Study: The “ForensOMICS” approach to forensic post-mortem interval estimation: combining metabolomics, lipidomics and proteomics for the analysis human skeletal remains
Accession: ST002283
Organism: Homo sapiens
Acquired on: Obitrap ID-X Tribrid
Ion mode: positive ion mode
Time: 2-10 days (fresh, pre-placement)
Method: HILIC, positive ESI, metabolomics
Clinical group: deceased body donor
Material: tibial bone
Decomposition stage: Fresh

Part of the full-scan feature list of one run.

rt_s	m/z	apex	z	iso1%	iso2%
129	253.1636	1.7e5	-	-	-
129	367.2096	1.7e5	-	-	-
129	391.2090	1.5e5	-	-	-
129	369.2260	1.4e5	-	-	-
129	197.0914	1.3e5	-	-	-
129	281.1739	1.2e5	-	-	-
129	407.2036	1.1e5	-	-	-
129	187.1070	1.0e5	-	-	-
129	361.2366	1.0e5	-	-	-
129	165.1115	1.0e5	-	-	-
129	784.5325	8.9e4	-	-	-
129	283.1506	8.0e4	-	-	-
130	368.4246	2.4e5	1	24	-
130	327.3804	2.3e5	-	-	-
130	302.1701	1.3e5	-	-	-
130	314.1699	1.0e5	-	-	-
130	358.2426	9.8e4	-	-	-
130	324.1519	9.2e4	-	-	-
130	314.2163	7.8e4	-	-	-
130	419.2398	6.7e4	-	-	-
130	243.1330	6.0e4	-	-	-
130	472.2742	5.9e4	-	-	-
131	340.3565	1.3e5	-	-	-
131	305.1561	9.1e4	-	-	-
131	184.1325	7.9e4	-	-	-
131	437.2346	7.6e4	-	-	-
131	336.1521	7.0e4	-	-	-
131	225.1226	7.0e4	-	-	-
131	340.3929	7.0e4	-	-	-
131	837.0878	6.7e4	-	-	-
131	397.3053	1.1e5	-	-	-
131	287.1592	9.5e4	-	-	-
131	309.1411	7.9e4	-	-	-
131	229.1902	7.4e4	-	-	-
132	223.1532	3.0e5	1	11	-
132	186.1118	1.8e5	-	-	-
132	115.0385	8.1e4	-	-	-
132	195.1121	7.7e4	-	-	-
132	217.1060	7.5e4	-	-	-
132	284.3302	2.6e5	1	22	-
132	257.0987	2.0e5	-	-	-
132	395.2896	1.2e5	-	-	-
132	364.2474	8.6e4	-	-	-
133	385.3057	2.1e5	1	28	-
133	342.3722	1.5e5	-	-	-
133	407.2890	1.4e5	-	-	-
133	151.0418	7.6e4	-	-	-
133	245.1354	1.1e5	-	-	-
134	430.2977	1.4e5	-	-	-
134	285.1299	1.3e5	-	-	-
134	286.3095	1.1e5	-	-	-
134	366.2250	8.9e4	-	-	-
134	310.1364	8.8e4	-	-	-
134	370.2947	8.7e4	-	-	-
134	267.1792	7.8e4	-	-	-
134	270.3146	6.9e4	-	-	-
134	240.1586	6.7e4	-	-	-
134	550.9186	6.6e4	-	-	-
134	344.2420	6.5e4	-	-	-
134	533.8408	6.0e4	-	-	-
135	201.1090	9.4e4	-	-	-
136	428.2821	2.1e5	-	-	-
136	308.2573	1.2e5	-	-	-
136	369.2743	9.6e4	-	-	-
136	134.0596	8.8e4	-	-	-
137	229.1038	7.5e4	-	-	-
137	114.0908	4.0e5	-	-	-
137	513.3855	3.8e5	-	-	-
137	357.2739	3.6e5	1	22	-
137	594.4436	3.2e5	-	-	-
137	228.2677	2.8e5	-	-	-
137	400.3776	2.7e5	1	26	-
137	462.3304	2.5e5	1	31	-
137	602.4407	2.1e5	-	-	-
137	353.3517	2.1e5	-	-	-
137	278.2468	2.1e5	-	-	-
137	493.6490	1.9e5	-	-	-
137	731.4564	1.7e5	1	31	-
137	482.4040	1.7e5	-	-	-
137	215.1018	1.6e5	-	-	-
137	340.1957	1.6e5	-	-	-
137	876.6589	1.5e5	1	62	-
137	682.9970	1.4e5	-	-	-
137	861.6677	1.4e5	-	-	-
137	506.3911	1.3e5	-	-	-
137	290.2468	1.3e5	-	-	-
137	172.1325	1.2e5	-	-	-
137	696.4355	1.2e5	1	39	-
137	364.1859	1.2e5	-	-	-
137	666.4228	1.1e5	-	-	-
137	394.3517	1.1e5	-	-	-
137	286.2728	1.1e5	-	-	-
137	393.2091	1.1e5	-	-	-
137	578.3712	1.1e5	-	-	-
137	555.8533	1.0e5	-	-	-
137	949.7202	1.0e5	-	-	-
137	326.2313	1.0e5	-	-	-
137	797.9954	9.9e4	-	-	-
137	653.4179	9.8e4	-	-	-
137	288.1544	9.7e4	-	-	-
137	833.6361	9.1e4	-	-	-
137	568.4766	9.1e4	-	-	-
137	804.4869	8.6e4	-	-	-
137	468.3883	8.5e4	-	-	-
137	697.9517	8.0e4	-	-	-
137	534.3457	8.0e4	-	-	-
137	609.3857	8.0e4	-	-	-
137	644.4065	7.9e4	-	-	-
137	464.4298	7.8e4	-	-	-
137	921.6886	7.7e4	-	-	-
137	722.5079	7.6e4	-	-	-
137	612.5025	7.6e4	-	-	-
137	469.3597	7.5e4	-	-	-
137	719.4643	7.3e4	2	67	-
137	377.3258	7.2e4	-	-	-
137	237.0836	7.1e4	-	-	-
137	185.0914	6.9e4	-	-	-
137	479.3078	6.9e4	-	-	-
137	424.3626	6.8e4	-	-	-
137	540.4454	6.8e4	-	-	-
137	735.0207	6.6e4	-	-	-
137	102.1273	6.1e4	-	-	-
137	622.3960	6.0e4	-	-	-
137	688.4324	5.9e4	-	-	-
138	568.7332	2.0e5	-	-	-
138	273.1435	1.6e5	-	-	-
138	379.2564	1.3e5	-	-	-
138	295.1255	1.1e5	-	-	-
138	232.1170	1.0e5	-	-	-
138	578.7457	6.5e4	-	-	-
138	608.0965	6.3e4	-	-	-
139	402.2665	3.9e5	-	-	-
139	170.1169	3.0e5	-	-	-
139	210.1094	1.8e5	-	-	-
139	424.2484	1.0e5	-	-	-
140	244.2051	1.3e5	-	-	-
140	421.3056	1.0e5	-	-	-
140	460.3138	3.1e5	1	26	-
140	355.2584	2.2e5	1	22	-
140	377.2408	6.2e4	-	-	-
140	656.7855	6.2e4	-	-	-
141	296.1693	3.2e5	-	-	-
141	325.3203	2.6e5	-	-	-
141	443.2319	2.3e5	1	40	-
141	229.1538	1.6e5	-	-	-
141	372.3468	1.5e5	-	-	-
141	272.2575	1.1e5	-	-	-
141	251.1359	1.1e5	-	-	-
141	616.9577	1.1e5	-	-	-
141	452.3935	8.4e4	-	-	-
141	123.1163	8.3e4	-	-	-
141	690.9947	8.2e4	-	-	-
141	211.1434	7.8e4	-	-	-
141	789.6110	7.0e4	-	-	-
141	169.1217	6.9e4	-	-	-
142	414.3321	2.0e5	-	-	-
142	373.2077	1.0e5	-	-	-
142	754.4735	7.5e4	-	-	-
142	250.2157	3.1e5	1	19	-
142	513.8873	2.4e5	2	42	-
142	173.4604	2.1e5	-	-	-
142	744.5814	1.3e5	-	-	-
142	572.9319	1.3e5	-	-	-
142	660.9841	1.3e5	-	-	-
142	436.3156	1.2e5	-	-	-
142	594.9454	1.1e5	-	-	-
142	554.3919	1.1e5	-	-	-
142	817.6420	1.1e5	-	-	-
142	395.1895	9.6e4	-	-	-
142	695.4795	9.5e4	-	-	-
142	519.0409	9.3e4	-	-	-
142	773.6154	9.2e4	-	-	-
142	483.8772	9.0e4	-	-	-
142	614.4818	8.6e4	-	-	-
142	480.4249	8.6e4	-	-	-
142	708.5096	8.4e4	-	-	-
142	763.9910	7.5e4	-	-	-
142	371.2271	7.1e4	-	-	-
142	710.1549	6.9e4	-	-	-
142	646.9686	6.9e4	-	-	-
142	741.4744	6.7e4	-	-	-
142	713.0078	6.7e4	-	-	-
142	965.7146	6.6e4	-	-	-
142	641.5373	6.2e4	-	-	-
142	346.2763	6.2e4	-	-	-
142	653.4115	6.1e4	-	-	-
142	469.8615	6.1e4	-	-	-
142	844.5837	5.9e4	-	-	-
143	434.2981	2.3e5	1	32	-
143	395.2898	2.0e5	1	24	-
143	127.0497	1.2e5	-	-	-
144	271.1280	6.9e4	-	-	-
145	231.1195	8.9e4	-	-	-
145	133.0854	8.1e4	-	-	-
145	329.2426	7.9e4	-	-	-
145	209.1376	2.4e5	-	-	-
145	186.2209	1.5e5	-	-	-
146	216.0872	6.4e4	-	-	-
147	508.9928	6.1e4	-	-	-
147	325.2263	3.3e5	-	-	-
147	411.3210	2.9e5	-	-	-
147	386.3008	2.7e5	-	-	-
147	860.6641	2.4e5	-	-	-
147	172.0962	2.4e5	-	-	-
147	772.6125	2.0e5	-	-	-
147	333.1544	1.9e5	-	-	-
147	231.0967	1.9e5	-	-	-
147	992.7432	1.8e5	-	-	-
147	749.0360	1.7e5	-	-	-
147	430.3880	1.7e5	1	39	-
147	238.1640	1.7e5	-	-	-
147	638.9707	1.6e5	-	-	-
147	266.1466	1.4e5	-	-	-
147	108.0551	1.1e5	-	-	-
147	253.0786	1.0e5	-	-	-
147	552.4816	1.0e5	-	-	-
147	401.2613	9.9e4	-	-	-
147	137.0704	9.7e4	-	-	-
147	757.0337	9.5e4	-	-	-
147	859.1015	9.0e4	-	-	-
147	668.9815	8.8e4	-	-	-
147	735.0209	8.3e4	-	-	-
147	423.2741	8.3e4	-	-	-
147	298.2002	8.0e4	-	-	-
147	182.0917	7.9e4	-	-	-
147	842.0229	7.8e4	-	-	-
147	453.7838	7.0e4	-	-	-
147	358.3672	6.9e4	-	-	-
147	210.1230	6.9e4	-	-	-
147	242.1741	6.8e4	-	-	-
147	253.1637	6.7e4	-	-	-
147	243.1192	6.6e4	-	-	-
147	124.0864	6.6e4	-	-	-
147	231.0831	6.4e4	-	-	-
147	582.3699	6.4e4	-	-	-
147	297.1535	6.3e4	-	-	-
147	235.1168	6.3e4	-	-	-
147	822.5720	6.2e4	-	-	-
147	205.0964	6.1e4	-	-	-
147	452.2494	5.9e4	-	-	-
149	184.9849	6.1e4	-	-	-
149	427.3156	1.7e5	-	-	-
150	447.2820	2.7e5	1	26	-
150	448.3079	2.2e5	-	-	-
150	356.3515	1.8e5	-	-	-
150	227.1382	1.7e5	-	-	-
150	684.5602	1.7e5	1	41	-
150	384.2850	1.7e5	-	-	-
150	356.1808	1.6e5	-	-	-
150	858.5986	1.6e5	-	-	-
150	721.5047	1.5e5	-	-	-
150	349.1824	1.4e5	-	-	-
150	182.0297	1.3e5	-	-	-
150	887.6062	1.2e5	-	-	-
150	344.1922	1.0e5	-	-	-
150	449.2975	1.0e5	-	-	-
150	203.9708	1.0e5	-	-	-
150	359.1915	1.0e5	-	-	-
150	409.3054	9.7e4	-	-	-
150	536.4020	9.6e4	-	-	-
150	342.2117	7.8e4	-	-	-
150	556.4403	6.9e4	-	-	-
150	112.0752	6.7e4	-	-	-
150	130.0858	6.5e4	-	-	-
150	524.4504	6.3e4	-	-	-
150	366.2251	6.0e4	-	-	-
150	528.3011	6.0e4	-	-	-
150	378.1632	5.8e4	-	-	-
150	402.3571	1.6e5	-	-	-
150	330.1649	1.1e5	-	-	-
150	443.2490	9.8e4	-	-	-
150	125.0704	7.3e4	-	-	-
151	426.2669	6.7e4	-	-	-
151	405.2742	6.4e4	-	-	-
151	265.1151	5.8e4	-	-	-
152	257.1487	1.7e5	-	-	-
152	123.0435	1.6e5	-	-	-
152	279.1307	1.3e5	-	-	-
152	352.1471	1.1e5	-	-	-
152	305.1483	9.7e4	-	-	-
152	352.1838	7.5e4	-	-	-
152	132.1014	6.9e4	-	-	-
152	945.6490	6.0e4	-	-	-
152	441.2331	6.0e4	-	-	-
152	371.1596	2.5e5	-	-	-
152	330.2012	2.0e5	-	-	-
152	232.1535	1.7e5	-	-	-
152	293.1463	1.6e5	-	-	-
152	342.1652	1.5e5	-	-	-
152	401.3002	1.4e5	-	-	-
152	197.0914	1.3e5	-	-	-
152	182.0805	1.3e5	-	-	-
152	356.2172	1.2e5	-	-	-
152	260.0577	1.2e5	-	-	-
152	267.1308	1.1e5	-	-	-
152	331.1964	1.1e5	-	-	-
152	397.2076	9.2e4	-	-	-
152	245.1487	8.8e4	-	-	-
152	268.1282	8.4e4	-	-	-
152	364.1474	8.1e4	-	-	-
152	358.2070	7.3e4	-	-	-
152	423.2832	7.3e4	-	-	-
153	232.0266	2.4e5	-	-	-
153	271.1643	2.1e5	-	-	-
153	385.2075	1.1e5	-	-	-
153	214.1430	1.1e5	-	-	-
153	480.3396	9.3e4	-	-	-
153	429.2697	9.1e4	-	-	-
153	354.2016	5.9e4	-	-	-
153	300.2887	3.8e5	-	-	-
153	436.3161	3.3e5	1	32	-
153	734.5676	2.6e5	1	45	-
153	760.5829	2.2e5	1	43	-
153	152.0700	1.9e5	-	-	-
153	100.0753	1.5e5	-	-	-
153	160.0963	1.3e5	-	-	-
153	312.1543	1.2e5	-	-	-
153	269.1486	1.2e5	-	-	-
153	116.0701	1.2e5	-	-	-
153	558.4153	1.2e5	-	-	-
153	300.1544	1.1e5	-	-	-
153	357.1438	9.7e4	-	-	-
153	219.1735	9.1e4	-	-	-
153	229.1175	9.1e4	-	-	-
153	187.1434	8.1e4	-	-	-
153	167.0809	7.8e4	-	-	-
153	427.2540	7.6e4	-	-	-
153	229.1538	7.3e4	-	-	-
153	114.0545	6.8e4	-	-	-
153	342.2015	6.3e4	-	-	-
153	350.1695	6.1e4	-	-	-
153	426.2341	6.0e4	-	-	-
154	344.1809	3.3e5	-	-	-
154	211.1434	2.6e5	-	-	-
154	239.1381	2.5e5	-	-	-
154	146.9798	2.3e5	-	-	-
154	256.1647	2.2e5	-	-	-
154	366.1630	1.8e5	-	-	-
154	351.2158	1.7e5	-	-	-
154	333.2050	1.6e5	-	-	-
154	500.3068	1.5e5	-	-	-
154	237.1225	1.5e5	-	-	-
154	409.2191	1.4e5	-	-	-
154	330.3355	1.4e5	-	-	-
154	375.1635	1.3e5	-	-	-
154	315.2018	1.3e5	-	-	-
154	474.2897	1.3e5	-	-	-
154	334.2366	1.3e5	-	-	-
154	284.1595	1.1e5	-	-	-
154	369.2258	1.1e5	-	-	-
154	404.2637	1.1e5	-	-	-
154	312.1907	1.1e5	-	-	-
154	355.1969	1.0e5	-	-	-
154	177.1016	9.9e4	-	-	-
154	386.2380	9.7e4	-	-	-
154	402.2334	9.6e4	-	-	-
154	776.5771	9.0e4	-	-	-
154	456.3424	8.7e4	-	-	-
154	341.1811	8.5e4	-	-	-
154	324.1539	8.1e4	-	-	-
154	317.2099	8.0e4	-	-	-
154	518.3153	7.9e4	-	-	-
154	211.1071	7.7e4	-	-	-
154	142.0857	7.6e4	-	-	-
154	121.9657	7.6e4	-	-	-
154	214.1795	7.6e4	-	-	-
154	149.0704	7.1e4	-	-	-
154	329.2173	6.1e4	-	-	-
155	357.3468	3.1e5	-	-	-
155	378.1653	2.1e5	-	-	-
155	317.2577	1.9e5	-	-	-
155	227.1018	1.9e5	-	-	-
155	256.1283	1.7e5	-	-	-
155	278.1469	1.6e5	-	-	-
155	260.1234	1.5e5	-	-	-
155	184.1438	1.3e5	-	-	-
155	128.0701	1.2e5	-	-	-
155	267.1696	9.6e4	-	-	-
155	244.1283	9.6e4	-	-	-
155	242.1127	7.7e4	-	-	-
155	399.3937	2.0e5	-	-	-
155	267.0942	2.0e5	-	-	-
155	282.1052	1.5e5	-	-	-
155	293.2102	1.3e5	-	-	-
155	318.2991	1.3e5	-	-	-
155	169.0965	7.8e4	-	-	-
155	149.0227	7.5e4	-	-	-
156	201.0433	3.9e5	-	-	-
156	245.1123	2.6e5	-	-	-
156	622.4411	2.5e5	-	-	-
156	160.0751	2.2e5	-	-	-
156	243.1330	2.1e5	-	-	-
156	252.1310	1.8e5	-	-	-
156	186.1118	1.8e5	-	-	-
156	111.0548	1.6e5	-	-	-
156	155.0809	9.7e4	-	-	-
156	186.0754	8.2e4	-	-	-
156	731.4564	3.7e5	-	-	-
156	494.8104	3.7e5	-	-	-
156	752.1877	3.6e5	-	-	-
